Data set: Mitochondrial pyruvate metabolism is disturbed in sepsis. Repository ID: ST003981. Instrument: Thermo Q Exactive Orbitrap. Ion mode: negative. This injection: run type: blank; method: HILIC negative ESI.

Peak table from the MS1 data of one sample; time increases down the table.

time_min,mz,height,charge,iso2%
24.05,570.413,3.3e5,-,-
24.05,118.927,3.3e5,-,-
24.06,471.307,8.0e5,-,-
24.06,483.271,6.7e5,-,-
24.06,404.191,6.5e5,-,-
24.06,340.115,4.6e5,-,-
24.06,487.302,4.4e5,-,-
24.06,497.286,4.0e5,-,-
24.06,247.154,4.0e5,-,-
24.06,356.261,3.7e5,-,-
24.06,494.333,3.7e5,-,-
24.06,525.318,3.7e5,-,-
24.07,285.262,7.7e6,-,-
24.07,342.063,5.5e6,1,-
24.07,305.134,8.4e5,-,-
24.07,181.123,4.5e5,-,-
24.08,198.150,2.2e6,-,-
24.08,97.066,5.6e5,-,-
24.08,242.153,4.9e5,-,-
24.09,452.213,3.6e6,-,-
24.09,513.354,1.1e6,-,-
24.09,253.191,7.7e5,-,-
24.09,338.126,5.0e5,-,-
24.09,215.092,4.2e5,-,-
24.09,413.301,4.0e5,-,-
24.10,274.201,2.3e6,1,-
24.10,242.147,2.2e6,1,-
24.10,330.227,1.8e6,-,-
24.10,242.148,9.9e5,-,-
24.10,481.291,4.6e5,-,-
24.10,501.281,3.8e5,-,-
24.10,558.349,3.5e5,-,-
24.11,355.258,1.5e6,-,-
24.11,271.084,1.0e6,-,-
24.11,251.131,6.7e5,-,-
24.11,555.329,4.7e5,-,-
24.11,596.428,3.6e5,-,-
24.12,242.146,2.5e6,1,-
24.12,354.190,1.3e6,-,-
24.12,527.334,6.6e5,-,-
24.12,199.109,3.6e5,-,-
24.12,224.148,3.5e5,-,-
24.12,316.175,3.2e5,-,-
24.13,380.246,3.4e5,-,-
24.13,179.035,3.3e5,-,-
24.15,286.265,6.2e5,-,-
24.16,270.206,1.8e6,-,-
24.16,324.191,7.0e5,-,-
24.16,264.123,6.3e5,-,-
24.16,344.169,4.3e5,-,-
24.16,315.227,4.2e5,-,-
24.16,331.230,3.6e5,-,-
24.16,178.087,3.2e5,-,-
24.17,242.150,6.0e5,-,-
24.17,197.082,3.5e5,-,-
24.18,330.146,4.3e5,-,-
24.20,415.316,3.3e5,-,-
24.20,303.199,3.3e5,-,-
24.21,281.186,1.4e6,-,-
24.21,461.151,3.7e5,-,-
24.22,240.160,1.2e7,1,-
24.22,245.158,3.9e5,-,-
24.22,541.349,1.0e6,-,-
24.24,522.326,5.6e5,-,-
24.25,469.291,1.1e7,1,4
24.25,116.929,1.1e7,-,-
24.25,497.359,1.1e6,-,-
24.25,491.273,1.0e6,1,-
24.25,226.233,3.9e5,-,-
24.25,211.062,3.5e5,-,-
24.26,453.310,5.6e5,-,-
24.26,580.433,5.2e5,-,-
24.26,467.276,3.8e5,-,-
24.27,521.323,1.5e6,-,-
24.27,226.054,1.1e6,-,-
24.27,326.159,9.7e5,-,-
24.27,429.260,3.9e5,-,-
24.27,399.249,3.5e5,-,-
24.27,465.297,3.3e5,-,-
24.27,501.281,3.3e5,-,-
24.28,227.142,3.1e6,-,-
24.28,297.181,2.2e6,-,-
24.28,346.102,5.2e5,-,-
24.28,468.315,4.5e5,-,-
24.29,436.218,7.8e6,1,6
24.29,270.170,3.5e6,-,-
24.29,126.129,1.9e6,-,-
24.29,455.311,1.4e6,-,-
24.29,469.328,1.3e6,-,-
24.29,309.150,7.3e5,-,-
24.29,628.283,6.5e5,-,-
24.29,102.932,3.6e5,-,-
24.29,542.353,3.2e5,-,-
24.30,476.282,2.4e6,-,-
24.30,406.207,1.4e6,-,-
24.30,229.152,6.4e5,-,-
24.30,456.304,6.0e5,-,-
24.30,264.118,5.5e5,-,-
24.30,129.111,4.0e5,-,-
24.30,524.370,4.0e5,-,-
24.30,389.199,3.4e5,-,-
24.31,326.068,2.0e6,-,-
24.31,509.323,5.5e5,-,-
24.31,133.924,4.4e5,-,-
24.31,149.045,3.9e5,-,-
24.31,273.097,3.5e5,-,-
24.31,100.926,3.3e5,-,-
24.32,450.234,5.6e5,-,-
24.32,570.339,4.1e5,-,-
24.32,369.034,3.7e5,-,-
24.33,182.155,3.2e6,1,-
24.33,226.135,1.4e6,-,-
24.33,508.339,9.3e5,-,-
24.33,226.234,6.1e5,-,-
24.33,653.494,5.0e5,-,-
24.33,484.302,3.8e5,-,-
24.33,456.315,3.8e5,-,-
24.33,185.045,3.3e5,-,-
24.34,171.122,5.1e6,-,-
24.34,284.149,2.0e6,1,-
24.34,324.120,1.5e6,-,-
24.34,322.131,1.5e6,-,-
24.34,298.128,4.4e5,-,-
24.34,370.032,3.3e5,-,-
24.35,228.148,4.4e6,-,-
24.36,467.312,1.4e6,-,-
24.36,553.313,6.0e5,-,-
24.36,342.154,4.5e5,-,-
24.36,401.264,4.0e5,-,-
24.36,538.349,3.9e5,-,-
24.37,475.278,9.4e6,-,-
24.37,227.142,3.2e6,1,-
24.37,311.121,8.0e5,-,-
24.37,493.328,7.8e5,-,-
24.37,278.139,3.8e5,-,-
24.37,170.115,3.7e5,-,-
24.37,386.253,3.5e5,-,-
24.37,285.189,3.4e5,-,-
24.38,652.490,1.0e6,-,-
24.38,724.412,5.6e5,-,-
24.38,439.280,3.9e5,-,-
24.38,477.285,3.9e5,-,-
24.39,388.196,1.6e6,-,-
24.39,539.334,1.6e6,-,-
24.39,523.339,1.4e6,1,-
24.39,497.323,5.8e5,-,-
24.39,289.139,4.8e5,-,-
24.39,528.329,3.2e5,-,-
24.40,226.139,5.4e6,-,-
24.40,495.343,6.0e5,-,-
24.40,372.033,4.7e5,-,-
24.41,226.139,5.0e6,-,-
24.41,226.150,4.9e6,-,-
24.41,308.146,4.5e6,-,-
24.41,507.344,1.0e6,1,-
24.41,453.312,7.7e5,-,-
24.41,255.170,3.3e5,-,-
24.41,113.024,2.4e6,-,-
24.41,262.121,1.8e6,-,-
24.41,284.102,7.5e5,-,-
24.41,513.318,3.7e5,-,-
24.42,102.056,3.8e5,-,-
24.42,118.927,3.5e5,-,-
24.44,586.236,3.6e5,-,-
24.45,427.280,3.6e5,-,-
24.46,299.196,4.7e5,-,-
24.46,226.235,4.3e5,-,-
24.46,114.020,3.5e5,-,-
24.47,101.024,1.1e7,1,-
24.47,258.134,8.8e6,1,-
24.47,512.334,1.7e6,1,-
24.47,240.870,4.2e5,-,-
24.47,219.050,4.2e5,-,-
24.48,271.173,6.2e5,-,-
24.48,243.123,4.6e5,-,-
24.48,540.365,4.2e5,-,-
24.48,287.196,3.7e5,-,-
24.49,200.129,3.7e6,-,-
24.50,301.175,6.4e5,-,-
24.50,453.312,3.3e5,-,-
24.50,154.124,3.3e5,-,-
24.51,226.140,2.6e6,-,-
24.51,540.337,4.7e5,-,-
24.51,468.307,3.5e5,-,-
24.53,285.181,1.4e6,-,-
24.53,481.328,5.3e5,-,-
24.53,415.244,3.3e5,-,-
24.54,201.132,4.9e5,-,-
24.55,301.212,5.3e5,-,-
24.55,179.035,3.6e5,-,-
24.56,525.354,2.1e6,1,-
24.56,327.191,8.0e5,-,-
24.57,345.201,3.6e5,-,-
24.58,301.248,6.6e5,-,-
24.58,259.081,3.5e5,-,-
24.58,369.238,3.5e5,-,-
24.59,359.225,4.0e5,-,-
24.59,286.265,3.6e5,-,-
24.59,239.148,3.4e5,-,-
24.60,574.386,8.7e5,-,-
24.60,241.191,4.2e5,-,-
24.60,195.102,3.3e5,-,-
24.61,265.131,3.7e5,-,-
24.61,110.025,3.3e5,-,-
24.62,178.911,3.3e5,-,-
24.62,352.211,3.5e5,-,-
24.62,86.061,3.5e5,-,-
24.63,330.190,6.4e5,-,-
24.64,258.170,2.5e6,-,-
24.64,312.126,1.3e6,-,-
24.64,248.165,3.3e5,-,-
24.65,191.108,4.9e5,-,-
24.66,509.359,1.2e6,1,-
24.66,199.134,9.6e5,-,-
24.66,385.269,7.2e5,-,-
24.66,370.258,5.6e5,-,-
24.66,217.071,4.1e5,-,-
24.67,344.169,4.8e5,-,-
24.69,251.176,6.5e5,-,-
24.69,234.113,6.5e5,-,-
24.69,267.170,4.5e5,-,-
24.70,142.124,4.9e6,-,-
24.70,511.339,2.9e6,1,-
24.70,197.118,1.8e6,-,-
24.71,566.454,2.2e6,-,-
24.72,225.132,4.4e5,-,-
24.73,184.134,3.4e6,-,-
24.73,292.154,9.6e5,-,-
24.73,166.124,5.8e5,-,-
24.73,143.127,4.9e5,-,-
24.74,328.175,1.0e6,-,-
24.74,283.201,5.2e5,-,-
24.74,225.113,3.9e5,-,-
24.75,344.206,5.3e6,-,-
24.75,310.165,3.2e6,-,-
24.75,259.173,3.7e5,-,-
24.76,399.321,1.4e7,1,3
24.76,227.128,1.2e7,1,-
24.76,242.176,7.0e6,-,-
24.76,343.258,4.1e6,1,-
24.76,240.123,3.7e6,1,-
24.76,270.206,1.4e6,-,-
24.76,340.303,1.0e6,-,-
24.76,289.164,8.9e5,-,-
24.76,338.268,6.2e5,-,-
24.76,185.137,3.4e5,-,-
24.77,267.179,1.5e6,-,-
24.77,167.071,7.7e5,-,-
24.77,341.279,3.8e5,-,-
24.78,370.185,1.4e6,-,-
24.78,320.162,1.4e6,-,-
24.78,567.458,7.9e5,-,-
24.78,456.296,4.3e5,-,-
24.78,454.280,3.4e5,-,-
24.78,267.142,3.2e5,-,-
24.79,306.181,7.0e5,-,-
24.79,322.159,4.9e5,-,-
24.79,340.284,4.4e5,-,-
24.79,250.108,3.7e5,-,-
24.80,339.300,4.4e6,-,-
24.80,283.238,1.3e6,-,-
24.80,345.209,1.0e6,-,-
24.80,243.179,1.0e6,-,-
24.80,372.201,6.5e5,-,-
24.80,311.168,6.2e5,-,-
24.80,348.156,3.9e5,-,-
24.80,357.310,3.7e5,-,-
24.81,213.149,9.3e5,-,-
24.81,259.081,3.8e5,-,-
24.81,271.154,3.3e5,-,-
24.82,158.107,4.0e5,-,-
24.83,230.147,2.9e6,-,-
24.83,266.139,2.1e6,-,-
24.83,340.138,9.6e5,-,-
24.83,131.071,3.4e5,-,-
24.83,302.196,2.1e6,-,-
24.84,225.160,5.9e5,-,-
24.85,243.171,4.0e6,-,-
24.85,324.144,9.5e5,-,-
24.85,267.207,7.1e5,-,-
24.86,138.092,8.4e5,-,-
24.86,285.254,6.9e5,-,-
24.87,157.100,3.7e5,-,-
24.89,411.122,6.5e5,-,-
24.90,255.207,7.1e5,-,-
24.90,303.199,3.6e5,-,-
24.91,238.108,3.5e6,-,-
24.91,315.227,7.3e5,-,-
24.91,345.274,6.0e5,-,-
24.91,116.043,3.2e5,-,-
24.92,299.204,4.7e6,1,-
24.92,142.095,3.7e6,-,-
24.92,340.175,7.1e5,-,-
24.92,94.981,6.7e5,-,-
24.92,220.097,6.1e5,-,-
24.92,244.174,5.4e5,-,-
24.92,253.092,4.0e5,-,-
24.93,296.149,1.5e6,-,-
24.94,306.133,6.3e5,-,-
24.94,156.106,5.0e5,-,-
24.95,312.180,4.2e6,1,-
24.95,377.274,4.8e5,-,-
24.95,361.196,3.5e5,-,-
24.95,231.160,3.4e5,-,-
24.95,427.317,3.3e5,-,-
24.96,556.360,5.6e5,-,-
24.98,334.177,4.9e5,-,-
24.98,239.111,4.5e5,-,-
24.99,228.160,1.4e7,1,-
25.00,341.206,6.8e5,-,-
25.00,323.196,3.9e5,-,-
25.01,236.096,3.9e5,-,-
25.02,375.277,1.4e6,-,-
25.02,282.198,5.9e5,-,-
25.03,268.154,4.5e6,-,-
25.03,329.207,1.0e6,-,-
25.03,186.077,8.8e5,-,-
25.03,143.127,3.7e5,-,-
25.04,347.232,1.6e6,-,-
25.05,321.180,5.8e5,-,-
25.05,312.144,3.4e5,-,-
25.05,318.182,1.1e6,-,-
25.05,277.191,5.2e5,-,-
25.06,509.360,1.8e6,-,-
25.06,269.158,6.3e5,-,-
25.06,237.160,4.5e5,-,-
25.06,407.254,4.4e5,-,-
25.08,352.156,7.8e5,-,-
25.08,172.134,4.0e5,-,-
25.10,254.175,5.1e6,1,-
25.10,255.171,6.0e5,-,-
25.10,510.363,5.7e5,-,-
25.10,327.264,3.4e5,-,-
25.11,281.194,8.1e6,1,-
25.11,354.190,3.1e6,1,-
25.11,322.164,4.6e5,-,-
25.11,178.124,3.9e5,-,-
25.11,320.179,3.7e5,-,-
25.11,193.050,3.6e5,-,-
25.12,143.108,8.3e6,1,-
25.12,153.092,8.7e5,-,-
25.12,128.072,7.1e5,-,-
25.12,225.149,5.9e5,-,-
25.12,152.072,3.6e5,-,-
25.13,252.196,1.5e6,-,-
25.13,253.168,5.4e5,-,-
25.13,177.056,3.4e5,-,-
25.14,316.167,3.4e5,-,-
25.15,413.264,7.4e5,-,-
25.15,187.134,5.3e5,-,-
25.16,295.201,4.6e6,-,-
25.16,252.160,2.0e6,-,-
25.16,280.154,1.0e6,-,-
25.16,338.159,3.3e5,-,-
25.17,522.355,6.3e5,-,-
25.17,401.264,3.2e5,-,-
25.18,113.024,2.8e6,-,-
25.18,199.145,3.9e5,-,-
25.18,294.134,3.6e5,-,-
25.21,303.228,1.0e6,-,-
25.23,239.176,5.9e5,-,-
25.23,230.176,3.7e5,-,-
25.24,284.186,2.7e6,1,-
25.24,357.237,1.8e6,1,-
25.24,222.113,1.5e6,-,-
25.24,296.205,7.9e5,-,-
25.24,194.155,4.9e5,-,-
25.24,201.149,4.8e5,-,-
25.24,295.238,4.5e5,-,-
25.24,194.082,4.5e5,-,-
25.24,265.131,4.3e5,-,-
25.25,299.196,4.1e5,-,-
25.25,156.067,3.3e5,-,-
25.27,227.176,3.7e5,-,-
25.28,209.105,1.4e6,-,-
25.28,540.374,3.8e5,-,-
25.28,250.217,3.5e5,-,-
25.28,367.295,8.8e5,-,-
25.28,412.142,4.1e5,-,-
25.28,100.040,4.0e5,-,-
25.28,350.190,3.3e5,-,-
25.29,123.009,3.3e5,-,-
25.30,296.185,9.5e6,1,-
25.30,284.149,2.5e6,1,-
25.30,297.217,2.1e6,-,-
25.30,539.370,1.3e6,-,-
25.30,348.193,9.7e5,-,-
25.30,375.212,3.6e5,-,-
25.31,301.212,1.1e6,-,-
25.31,241.192,1.0e6,-,-
25.31,207.150,1.0e6,-,-
25.31,625.443,8.7e5,1,-
25.31,208.101,4.0e5,-,-
25.32,303.191,2.5e6,-,-
25.32,355.258,1.7e6,-,-
25.32,86.061,3.4e5,-,-
25.33,351.263,6.5e5,-,-
25.33,328.248,4.5e5,-,-
25.35,167.035,3.2e5,-,-
25.36,314.224,5.0e5,-,-
